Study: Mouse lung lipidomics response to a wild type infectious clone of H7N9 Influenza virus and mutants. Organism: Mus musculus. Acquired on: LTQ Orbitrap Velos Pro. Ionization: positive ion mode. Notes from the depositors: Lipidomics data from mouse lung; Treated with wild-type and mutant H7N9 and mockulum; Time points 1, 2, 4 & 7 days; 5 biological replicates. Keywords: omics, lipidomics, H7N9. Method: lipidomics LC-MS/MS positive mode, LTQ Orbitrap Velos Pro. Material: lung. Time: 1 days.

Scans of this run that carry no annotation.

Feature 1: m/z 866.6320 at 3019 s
mz,intensity
184.1629,3
509.7184,2
575.5926,3
602.5097,2
627.8476,3
663.6655,2
680.6182,3
681.6930,100
682.6455,2
725.4852,10
762.7166,3
768.7698,3
779.5463,2
781.6787,12
784.7343,6
803.9457,3
806.4979,8
807.6068,9
808.7469,27
831.8342,2
848.7882,20
849.6483,4

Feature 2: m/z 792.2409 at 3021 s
mz,intensity
184.0240,8
281.0408,7
355.1017,4
371.1862,5
373.1250,4
429.1610,7
430.1870,4
431.1078,11
445.2517,4
447.2574,6
503.1202,11
504.2030,10
505.1987,24
521.2554,5
606.6974,12
607.6503,16
649.6378,10
650.6141,100
651.5735,73
742.3374,8
743.2081,35
757.2810,19

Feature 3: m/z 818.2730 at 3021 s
mz,intensity
183.9645,10
266.9515,5
280.9697,34
341.0780,7
355.0487,24
371.0492,21
429.0890,50
445.0988,24
503.0976,100
519.2036,13
632.6149,8
633.6299,14
675.5790,4
676.5992,36
677.5940,10
739.8877,4
741.1531,43
746.7272,5
755.2638,25
759.6232,6
799.7764,5
800.6572,8

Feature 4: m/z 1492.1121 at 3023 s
mz,intensity
732.6898,59
733.6610,86
734.6517,57
735.4691,2
746.6718,7
747.6753,13
748.6785,9
758.6846,62
759.6844,100
760.6417,56
761.6028,1
772.6649,10
773.6903,14
774.6748,10
915.7090,3
916.7692,5
917.7987,4
941.7744,3
942.7676,5
943.7412,3
1432.3378,1
1433.1926,11

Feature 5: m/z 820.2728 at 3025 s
mz,intensity
184.0597,14
281.0555,41
282.0474,15
283.0899,17
355.0867,17
357.1771,17
371.1175,18
372.1094,13
373.1505,22
429.2117,27
430.1562,30
431.1072,44
445.1957,14
447.2699,19
503.2612,36
504.1681,36
505.1440,100
521.2505,13
742.4572,15
743.3066,70
757.1427,44
761.5344,48

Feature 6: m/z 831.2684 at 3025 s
mz,intensity
95.0854,2
119.0843,1
146.9809,69
184.0721,37
185.0760,2
267.9315,1
339.2868,6
340.2871,1
366.4313,1
467.2505,1
478.3330,2
489.2347,2
549.4850,2
574.2771,1
625.5128,14
626.5175,7
647.4963,100
648.5011,41
690.6196,1
731.3245,1
771.4892,11
772.4897,5

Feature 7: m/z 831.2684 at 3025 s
mz,intensity
184.0618,2
478.4818,1
647.5795,17
648.5815,7
770.9727,5
771.6050,100
772.5623,48
773.1953,2

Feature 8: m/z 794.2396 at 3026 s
mz,intensity
184.0775,8
282.0436,6
283.0473,10
357.1144,7
372.0765,6
373.0600,10
431.0991,17
432.1102,6
433.0554,12
447.1033,8
448.1840,6
449.2040,6
504.1381,8
505.0899,34
506.0990,24
507.1114,32
521.2507,7
523.2087,6
652.5683,16
653.6759,8
745.1116,100
759.1072,40

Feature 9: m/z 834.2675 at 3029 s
mz,intensity
184.0149,100
185.1133,6
207.0432,2
355.0924,4
356.2076,3
357.1599,4
371.1232,3
550.3883,2
565.4764,2
577.1584,2
649.5768,29
650.5519,6
651.8179,2
727.1040,2
747.6329,13
773.4158,4
774.6676,26
775.6802,5
789.8276,2
815.8702,3
816.6919,5
817.9305,2

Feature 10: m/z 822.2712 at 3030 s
mz,intensity
184.1480,24
281.1460,19
282.0886,19
283.0866,20
357.1284,17
373.1150,20
430.1395,16
431.1237,37
432.1622,17
433.2556,31
448.2225,13
504.1374,24
505.1884,66
506.3198,31
507.1685,61
521.2674,14
638.5665,14
745.0421,100
759.3035,46
762.5007,67
763.5852,15
804.7296,14

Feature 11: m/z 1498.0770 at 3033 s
mz,intensity
482.4798,21
597.6829,45
716.6426,28
732.5487,19
740.6674,100
746.7073,22
755.8734,23
758.7361,80
766.7067,72
767.4369,29
779.6024,25
780.6500,28
781.8192,35
792.5679,21
800.6807,41
923.9672,24
928.8024,44
949.7074,37
1299.8558,28
1354.2249,32
1462.4105,35
1479.7610,36

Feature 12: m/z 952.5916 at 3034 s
mz,intensity
271.2704,11
324.2060,20
549.4572,16
556.3003,11
568.5972,13
580.4438,15
593.5436,14
631.5297,29
670.4285,12
705.5563,21
720.4718,17
806.8048,17
808.7072,19
824.7252,19
833.5438,13
880.6810,24
893.7223,30
898.7466,11
909.7858,19
916.7550,11
934.7960,100
935.8733,40

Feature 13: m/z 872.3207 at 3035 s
mz,intensity
184.0582,82
478.4882,21
502.4414,16
564.2336,13
576.7635,14
590.9890,13
606.5126,11
615.4360,22
616.3744,16
652.7324,12
676.5586,15
686.0317,13
686.8701,12
687.7635,93
712.4692,13
741.2397,13
796.4277,16
811.7013,65
812.7419,57
813.5999,24
853.8676,32
854.6421,100

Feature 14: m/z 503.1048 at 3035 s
mz,intensity
93.0697,3
124.9989,7
147.0649,8
149.0440,100
163.0145,11
167.0545,23
184.0723,3
221.0830,19
225.0408,3
239.0932,8
264.2672,23
265.2706,3
281.0496,52
283.0286,5
299.0601,70
324.9852,4
326.9637,11
341.0158,7
344.9744,49
359.0266,9
415.0344,6
443.2539,6

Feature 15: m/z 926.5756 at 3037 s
mz,intensity
195.0121,6
330.2724,14
504.4727,12
526.7347,15
544.5198,8
545.5717,12
562.3007,12
566.6977,8
622.3643,13
667.6512,9
721.4598,10
732.7013,10
780.6969,100
781.3965,7
785.2594,21
817.2314,7
822.8617,10
866.8870,17
867.7924,24
868.7496,10
878.6793,6
908.8605,61

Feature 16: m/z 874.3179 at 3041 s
mz,intensity
94.8605,5
100.1116,11
109.0877,5
117.1021,5
184.0722,100
185.0749,9
225.0068,4
300.0121,46
345.1069,4
354.9403,4
478.3241,13
502.3261,13
516.7442,4
520.4081,4
539.6472,4
576.4628,4
582.7837,5
738.1757,4
759.5579,5

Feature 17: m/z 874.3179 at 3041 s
mz,intensity
184.0488,22
300.0307,53
478.4699,79
502.3966,77
504.3736,18
534.4857,14
558.3535,51
618.3220,17
672.1750,14
689.7622,100
690.8578,12
733.6028,18
754.6428,17
787.6036,16
813.7162,12
814.7494,68
815.8414,23
816.7797,10
838.5005,13
855.7549,55
856.7628,70
857.8105,15

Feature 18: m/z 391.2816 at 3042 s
mz,intensity
113.1164,36
149.0294,100
167.0409,26
191.2181,1
233.1648,2
259.8052,2
261.1156,21
277.6952,1
279.1698,98
280.1403,1
331.2102,1
373.4102,8

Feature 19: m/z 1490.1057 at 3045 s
mz,intensity
732.6423,88
733.3116,2
746.6932,14
758.6400,100
759.3723,3
772.6733,15
915.7211,5
941.7926,6
1431.1726,7

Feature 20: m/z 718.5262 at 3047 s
mz,intensity
184.0473,14
185.0535,2
549.5956,6
575.6238,10
576.6597,14
577.6068,100
578.2819,5
700.7274,3

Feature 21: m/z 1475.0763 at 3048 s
mz,intensity
571.6183,3
706.7446,3
716.9723,17
717.7856,22
730.4740,5
731.3254,2
733.7648,4
734.9959,5
742.8027,4
758.5831,55
768.7001,3
772.6631,8
785.6429,3
861.8972,7
873.5116,5
941.7834,100
942.8567,3
966.9403,3
1170.8578,3
1316.3035,4
1334.1228,3
1351.2468,6

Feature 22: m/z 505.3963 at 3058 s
mz,intensity
184.0537,15
215.2521,6
219.1059,9
221.0654,12
281.0192,10
283.1370,16
313.3465,5
321.1312,8
347.1937,6
363.2681,9
399.3982,5
417.2148,14
429.4236,5
445.4133,18
446.3505,12
459.4044,19
460.2897,51
469.4151,9
470.2268,6
487.4906,100
488.4747,24
489.1232,9

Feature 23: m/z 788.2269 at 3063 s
mz,intensity
95.0851,2
104.1062,1
120.9655,16
124.9989,2
145.9967,1
164.0073,26
184.0721,100
185.0757,9
186.0764,5
203.1780,1
265.2507,1
339.2875,6
441.2353,2
463.2195,3
603.5307,7
625.5150,13
647.4962,57
665.5061,2
745.4734,6

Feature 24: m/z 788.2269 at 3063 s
mz,intensity
184.0062,23
185.0029,3
186.0654,2
266.9890,1
341.1050,2
355.1065,8
371.1021,10
429.1651,4
445.1210,5
602.7207,1
603.6083,33
646.5957,2
647.5725,100
648.4202,2
665.5868,7
728.5686,1
729.4883,2
744.4471,2
745.5485,100
746.5109,2
769.6470,2
770.5912,5

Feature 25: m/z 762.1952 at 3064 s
mz,intensity
124.9989,2
164.0070,3
184.0721,100
185.0757,30
186.0765,22
187.0796,3
355.0667,1
599.4951,2
621.4824,6
719.4553,1

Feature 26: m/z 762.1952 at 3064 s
mz,intensity
184.0139,100
185.0056,38
186.0136,29
187.0662,4
266.9692,4
268.9930,2
341.0593,2
355.0506,14
356.0547,8
357.0466,14
371.1000,17
372.0476,8
373.0650,17
429.0360,4
430.2816,4
431.1968,8
445.1202,6
446.2301,3
447.1215,11
577.6041,2
621.5349,23
719.5038,22

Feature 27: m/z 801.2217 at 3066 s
mz,intensity
184.0277,100
414.3901,19
415.2065,6
447.4546,7
616.6775,11
617.5906,8
618.6960,10
629.7944,9
659.7079,73
660.6249,69
720.4941,7
727.6554,7
740.9912,11
741.7076,34
742.5850,73
743.6014,33
756.8765,11
757.7433,17
758.6039,21
780.6527,10
782.6465,71
783.7065,62

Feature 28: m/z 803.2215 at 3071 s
mz,intensity
184.0847,83
392.4483,10
548.4243,43
549.3186,18
604.7346,13
617.6049,52
618.6657,54
619.4956,16
620.5402,15
649.7216,12
661.5084,23
674.7043,24
703.7487,11
743.0109,24
743.7301,42
744.5774,91
745.6375,51
746.6594,17
770.5151,12
784.7697,58
785.7090,100
786.8270,11

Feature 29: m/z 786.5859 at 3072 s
mz,intensity
184.0286,100
185.0105,23
185.9923,8
504.3089,1
522.4847,1
523.4016,1
645.6508,4
726.8318,1
727.6349,2
743.4823,8
768.6775,1

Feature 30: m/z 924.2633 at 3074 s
mz,intensity
280.9999,5
283.2763,3
341.1979,10
355.1484,11
371.1444,10
429.1287,43
430.2045,3
445.2674,13
503.0935,3
586.3687,3
603.6776,3
650.8836,6
752.8778,3
762.3104,3
814.4266,3
864.6248,7
865.8022,6
872.8011,3
887.7155,3
889.2460,100
905.8036,5
907.2261,6

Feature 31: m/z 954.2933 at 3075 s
mz,intensity
267.0952,28
281.1584,23
324.9525,11
341.0547,37
343.1664,19
355.0844,100
356.1417,52
357.0992,55
371.1378,29
372.9251,66
429.1360,79
430.1556,78
431.2251,85
445.0744,38
446.2006,21
447.2319,45
503.2714,14
630.7996,19
651.6093,26
890.6353,25
891.3588,86
936.7505,11

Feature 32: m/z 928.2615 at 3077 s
mz,intensity
340.3990,6
341.2189,4
342.0392,5
343.1548,11
355.1024,7
357.1917,20
358.0613,5
372.3240,4
431.1237,19
432.1942,14
433.1887,8
449.3041,6
502.2770,5
521.2083,10
586.8655,4
604.8250,8
655.1633,8
769.8920,7
782.9788,6
881.9905,15
893.3063,100
910.8920,17

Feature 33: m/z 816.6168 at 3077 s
mz,intensity
184.0139,16
184.9640,2
629.6082,4
630.8348,5
631.6160,100
632.2861,4
675.5751,52
756.6224,2
757.5858,4
758.5890,64
759.3451,3
772.6404,2
773.6454,3
798.5272,11

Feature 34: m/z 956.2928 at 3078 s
mz,intensity
281.1953,31
325.1885,14
341.1019,36
342.1198,26
343.0777,19
355.1988,27
357.1844,93
359.1554,29
371.1858,43
373.1231,31
375.1968,38
429.1721,47
430.1888,56
431.2618,100
432.1617,24
433.2013,31
447.1256,17
448.1822,19
630.8335,19
780.9633,16
893.2173,52
898.7568,15

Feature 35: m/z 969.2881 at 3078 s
mz,intensity
239.1658,48
544.2796,33
726.4106,52
807.5856,39
909.6440,27
925.9979,44
941.9780,89
951.3099,100
952.7444,93

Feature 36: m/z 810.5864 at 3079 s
mz,intensity
183.9604,100
184.9833,19
185.9952,5
482.5258,1
523.5512,1
603.6233,1
625.5441,2
669.5209,1
723.5037,1
750.6259,4
751.7045,4
792.6797,1

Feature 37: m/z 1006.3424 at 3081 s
mz,intensity
603.8445,16
616.7794,14
622.5760,33
696.4523,26
750.5574,27
751.5535,28
756.6510,25
766.5752,16
804.6520,22
828.5289,15
888.7473,24
894.9967,21
915.7181,23
932.0162,37
932.8236,14
937.3994,14
943.5001,39
946.4995,25
961.8053,19
962.5002,19
987.8179,54
988.8038,100

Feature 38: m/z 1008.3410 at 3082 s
mz,intensity
426.3445,49
558.3507,40
583.7230,37
669.7563,30
717.8693,31
723.6749,49
747.6189,33
758.6871,35
767.5476,36
783.7988,31
792.8297,33
796.9552,47
803.3962,32
860.8842,39
944.8218,29
947.8633,53
949.1991,100
950.1312,29
958.8701,40
989.9514,59
990.8158,99
991.6223,39

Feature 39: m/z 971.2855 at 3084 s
mz,intensity
340.9901,14
345.1700,29
354.9725,29
463.0945,16
506.5865,23
587.6536,48
609.5321,18
638.6724,18
685.5457,21
691.6149,17
754.6864,41
788.6202,24
865.7725,15
897.1038,21
910.2211,22
910.9788,16
927.5020,33
944.5759,16
952.8821,100
953.8044,97
955.2126,21
956.4708,28

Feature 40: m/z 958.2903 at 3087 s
mz,intensity
281.1224,29
345.1739,25
356.2746,41
357.1426,62
358.0776,44
359.2463,32
373.1462,29
374.0693,23
429.0500,30
431.1344,71
432.1494,66
433.2467,39
434.2638,43
447.1203,27
507.1649,36
523.7614,30
580.2558,26
772.8556,26
843.8357,26
876.2167,26
894.2439,47
895.3400,100

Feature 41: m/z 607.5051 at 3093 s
mz,intensity
171.0603,3
185.1738,3
211.1664,2
213.1847,3
225.0744,4
235.2601,2
249.1844,3
261.1880,4
265.2331,4
266.2797,4
277.2832,3
279.2384,100
291.1626,4
309.2125,4
495.3304,3
533.6062,3
547.5189,2
550.5377,3
551.3590,62
572.5284,3
589.4917,21
590.4639,7

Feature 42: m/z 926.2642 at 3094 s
mz,intensity
249.0671,2
250.9872,2
267.1652,2
297.1892,4
342.1125,2
355.1842,14
356.1194,2
357.4257,2
372.4246,3
385.3432,2
429.1021,28
430.1903,17
431.1345,9
445.1717,2
505.0802,2
578.1782,4
579.0803,7
686.4664,5
888.6644,4
889.7632,6
891.1927,100
892.1202,2

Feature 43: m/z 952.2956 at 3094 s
mz,intensity
221.2430,3
265.0533,4
267.0494,20
281.1027,7
297.2128,5
341.1668,40
345.0314,2
355.1074,66
356.0510,4
371.2190,27
429.0857,100
430.0964,3
445.1829,25
446.1435,3
503.2989,7
519.2609,6
651.2737,11
667.2894,4
888.2407,4
889.3523,49
892.9725,3
933.7130,2

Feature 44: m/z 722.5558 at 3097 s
mz,intensity
124.9992,4
146.9810,1
184.0722,100
185.0759,25
186.0766,11

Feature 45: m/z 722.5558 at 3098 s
mz,intensity
183.9644,100
184.9710,33
185.9994,18
359.3229,2
362.1956,10
364.2705,7
597.7773,1
598.5308,18
624.6575,2
659.6866,2
677.5984,4
704.6133,5
705.6168,2

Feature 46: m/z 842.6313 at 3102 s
mz,intensity
184.0482,2
655.6494,11
656.7360,20
657.6400,100
658.5211,3
659.5443,2
701.7085,15
744.7574,2
779.5394,2
782.6819,3
783.5900,19
784.6333,23
823.8605,1
824.6873,6

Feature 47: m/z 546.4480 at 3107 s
mz,intensity
264.3243,7
343.2821,3
357.0905,2
361.2845,4
389.3459,2
405.3491,2
441.4382,2
447.3258,100
448.3358,3
458.4879,2
465.4187,6
470.2532,3
483.2349,9
484.5128,3
485.9193,3
486.6669,5
490.3862,2
501.4450,8
504.7003,3
527.8245,3
528.4816,41
529.4267,48

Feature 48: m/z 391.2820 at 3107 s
mz,intensity
95.0848,4
108.9427,2
109.1007,4
123.1175,2
148.9901,2
149.0225,58
166.9998,3
167.0322,2
169.9467,1
184.9543,1
224.2500,1
230.2213,2
242.7958,2
292.2983,22
293.3016,99
310.2314,2
391.2784,100

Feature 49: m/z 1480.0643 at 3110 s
mz,intensity
690.4609,8
720.8024,38
721.7213,100
722.7351,38
732.8195,11
733.8890,6
734.6970,28
735.6598,10
736.8101,7
746.7637,17
747.7905,22
748.7101,25
758.7484,59
759.8078,81
760.6793,78
773.6935,18
774.8040,26
790.7057,9
844.8092,7
1113.8705,6
1196.6125,6
1421.1893,14

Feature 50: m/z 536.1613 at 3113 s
mz,intensity
147.0649,4
149.0441,57
167.0545,12
221.0832,13
223.0623,11
225.0418,4
239.0936,6
281.0498,78
283.0287,1
297.0811,1
299.0603,100
326.9641,6
341.0163,11
344.9746,24
355.0682,3
359.0268,16
415.0347,47
503.1049,3

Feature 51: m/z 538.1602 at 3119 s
mz,intensity
281.0525,9
282.0567,5
283.0869,12
504.0591,2
505.1587,39
521.1261,100
522.2512,1

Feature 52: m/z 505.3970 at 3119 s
mz,intensity
221.1140,9
222.1536,6
223.0990,7
281.0401,56
282.1142,40
283.0178,100
284.0076,9
299.1581,3
301.0721,3
311.1924,3
341.1193,7
342.0363,4
343.0546,16
344.0587,3
415.1600,4
416.1658,10
417.1012,37
418.0825,7
460.4013,8
469.4854,3
487.4594,12
489.1910,4

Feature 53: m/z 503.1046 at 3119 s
mz,intensity
147.0647,6
149.0440,100
167.0543,21
221.0829,23
225.0402,2
239.0935,12
264.2672,8
281.0496,56
283.0291,2
299.0601,77
326.9640,12
341.0159,12
344.9742,46
359.0264,18
362.2763,1
399.0031,1
415.0343,32

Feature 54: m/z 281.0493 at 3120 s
mz,intensity
137.0275,5
139.1401,4
151.1553,8
153.1035,6
161.0180,3
163.1634,4
193.1264,5
207.2462,9
209.2041,3
212.1389,5
221.1484,9
222.2020,4
223.2417,7
235.2704,13
237.2738,5
239.2027,13
240.2411,3
245.2345,12
249.0986,3
262.3099,7
263.1890,100
264.2498,11

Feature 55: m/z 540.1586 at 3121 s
mz,intensity
149.0441,65
150.0428,15
151.0408,48
167.0545,15
281.0497,22
282.0506,19
283.0468,74
284.0474,27
285.0443,31
299.0604,27
300.0604,25
301.0572,100
302.0577,34
303.0549,40
346.9725,23
347.9728,11
348.9701,19
361.0247,14
363.0222,11
417.0330,22
418.0334,21
419.0299,65

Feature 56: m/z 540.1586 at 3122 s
mz,intensity
280.9973,3
282.0446,3
283.0147,11
283.9839,5
285.0171,5
506.1591,3
507.1382,39
522.1334,4
523.1304,100
523.7911,4

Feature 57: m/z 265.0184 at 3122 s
mz,intensity
109.1209,6
123.1095,4
127.0602,3
135.0836,3
137.0646,4
149.1845,6
155.0423,5
164.1840,3
165.1806,5
169.1429,3
177.1239,15
189.2021,10
191.1737,8
205.0948,16
209.1481,11
219.2028,4
223.1008,8
223.8307,3
233.7487,8
237.2427,7
246.2544,4
247.1876,100

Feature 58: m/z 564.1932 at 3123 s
mz,intensity
183.8672,9
251.2132,11
265.2334,8
281.1387,9
342.0657,14
346.1475,71
423.2548,10
434.4502,8
445.0521,19
475.4506,13
476.1687,18
501.4531,14
504.4634,18
505.3230,8
506.4588,8
508.7042,8
519.2883,50
528.3842,13
534.5089,13
545.5845,39
546.4983,100
547.4287,59

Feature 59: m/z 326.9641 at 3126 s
mz,intensity
98.9838,4
174.9908,1
311.9390,2
326.9636,100

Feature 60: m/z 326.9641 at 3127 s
mz,intensity
88.1009,1
128.9732,1
175.0153,10
179.1770,2
197.1182,1
221.0201,2
239.1433,1
250.9192,100
251.8372,2
253.2287,3
266.2638,2
267.1957,4
268.2698,2
269.2304,4
281.2705,4
282.2676,2
285.2189,5
291.1671,5
294.2080,2
308.2021,7
309.3102,9
310.1827,3

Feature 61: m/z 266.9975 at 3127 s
mz,intensity
113.9813,71
169.0849,100
211.1453,70
258.9193,86

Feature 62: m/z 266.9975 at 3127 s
mz,intensity
107.1227,4
133.0990,7
149.0502,4
155.1472,5
159.1191,6
169.0856,21
171.1852,5
176.1888,4
183.1680,6
193.1046,6
197.1089,9
203.1801,7
206.1854,7
211.1689,32
221.1907,7
223.0521,7
225.1091,4
230.2415,5
231.2384,27
239.3032,10
249.1891,100
249.9269,6

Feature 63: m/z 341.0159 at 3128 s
mz,intensity
109.1149,3
137.0002,5
151.1250,8
169.1559,4
203.1993,3
225.9605,3
266.3277,4
267.2849,6
280.2173,8
281.2770,29
285.3503,12
295.2989,7
296.3655,7
298.1927,10
299.3039,18
306.3788,3
322.2728,31
323.3337,82
324.2624,9
325.0585,100
326.0499,58
327.0228,3
